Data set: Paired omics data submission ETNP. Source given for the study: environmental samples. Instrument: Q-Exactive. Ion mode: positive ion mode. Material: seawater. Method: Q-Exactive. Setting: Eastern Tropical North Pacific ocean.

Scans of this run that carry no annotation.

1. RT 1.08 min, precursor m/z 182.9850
strong (>30%): 113.964 131.974 159.969
medium (5-30%): 90.948 141.959
weak (<5%): 95.049 95.086 108.958 109.065 118.968 123.024 123.044 123.081 137.097 141.978 148.977 154.990 165.091

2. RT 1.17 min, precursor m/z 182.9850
strong (>30%): 113.964 131.974 159.969
medium (5-30%): 90.948 141.959
weak (<5%): 95.086 97.969 108.958 109.101 123.024 123.044 123.080 137.096 140.051 141.978 148.977 154.990 165.091

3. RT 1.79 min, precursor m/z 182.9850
strong (>30%): 113.964 131.974 159.969
medium (5-30%): 90.948 141.959
weak (<5%): 95.086 108.958 109.065 123.024 123.044 123.081 137.097 141.978 148.977 154.990 165.091 182.985

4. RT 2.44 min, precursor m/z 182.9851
strong (>30%): 113.964 131.974 159.969
medium (5-30%): 90.948 141.959
weak (<5%): 95.086 108.959 123.024 123.081 137.096 139.982 140.051 141.978 148.977 154.990 165.091 177.980 182.985

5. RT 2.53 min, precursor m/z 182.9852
strong (>30%): 113.964 131.974 159.969
medium (5-30%): 90.948 141.959
weak (<5%): 95.086 97.969 108.959 109.101 123.024 123.044 123.081 139.982 140.050 141.976 154.990 165.092 182.985

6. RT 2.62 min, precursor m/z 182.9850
strong (>30%): 113.964 131.974 159.969
medium (5-30%): 90.948 141.959
weak (<5%): 95.086 108.958 109.065 109.101 123.024 123.044 123.081 137.096 141.977 148.977 154.991 165.091 182.985

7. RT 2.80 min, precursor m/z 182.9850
strong (>30%): 113.964 131.974 159.969
medium (5-30%): 90.948 123.080 141.959
weak (<5%): 95.086 108.958 109.065 118.968 123.024 137.096 140.051 141.977 148.977 154.990 165.091 182.985

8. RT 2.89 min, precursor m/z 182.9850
strong (>30%): 113.964 131.974 159.969
medium (5-30%): 90.948 141.959
weak (<5%): 95.086 97.969 108.958 109.101 116.967 118.967 123.024 123.080 137.097 141.978 148.977 154.990 165.091

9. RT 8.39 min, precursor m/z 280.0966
strong (>30%): 280.097
medium (5-30%): 219.057 220.060
weak (<5%): 192.878 265.994

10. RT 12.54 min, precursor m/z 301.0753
strong (>30%): 301.075
medium (5-30%): 137.060

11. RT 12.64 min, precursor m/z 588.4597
strong (>30%): 588.460
medium (5-30%): 348.251
weak (<5%): 175.829 220.953

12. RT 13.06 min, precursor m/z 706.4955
strong (>30%): 439.203 495.266 551.329 607.391 663.452
medium (5-30%): 327.079 383.140
weak (<5%): 134.835 276.712 484.378

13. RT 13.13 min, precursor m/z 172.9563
strong (>30%): 122.019 149.940 150.014
medium (5-30%): 90.903 99.003 131.930 132.004 145.035 167.951 172.956
weak (<5%): 80.993 97.008 104.009 108.914 120.024 126.925 131.974

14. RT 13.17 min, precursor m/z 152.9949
strong (>30%): 89.002 98.007 111.968 112.018 117.960
medium (5-30%): 79.997 88.004 88.952 97.010 98.017 100.015 101.011 111.020 115.964 129.979 135.970 140.975 152.995

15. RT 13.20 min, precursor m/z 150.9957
strong (>30%): 87.004 110.020 113.964 131.974
medium (5-30%): 77.999 99.014
weak (<5%): 90.008 90.948 96.009 98.013 128.019

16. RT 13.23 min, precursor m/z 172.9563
strong (>30%): 122.019 150.014
medium (5-30%): 90.903 99.003 131.930 132.004 145.035 149.940
weak (<5%): 97.007 104.008 108.914 113.964 125.961 131.966 148.977 149.980 167.951 172.957

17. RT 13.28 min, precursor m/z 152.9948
strong (>30%): 89.002 98.007 111.968 112.018 117.959 129.979
medium (5-30%): 79.997 88.004 88.023 88.952 97.010 98.018 100.014 101.011 111.020 115.964 135.970 140.975
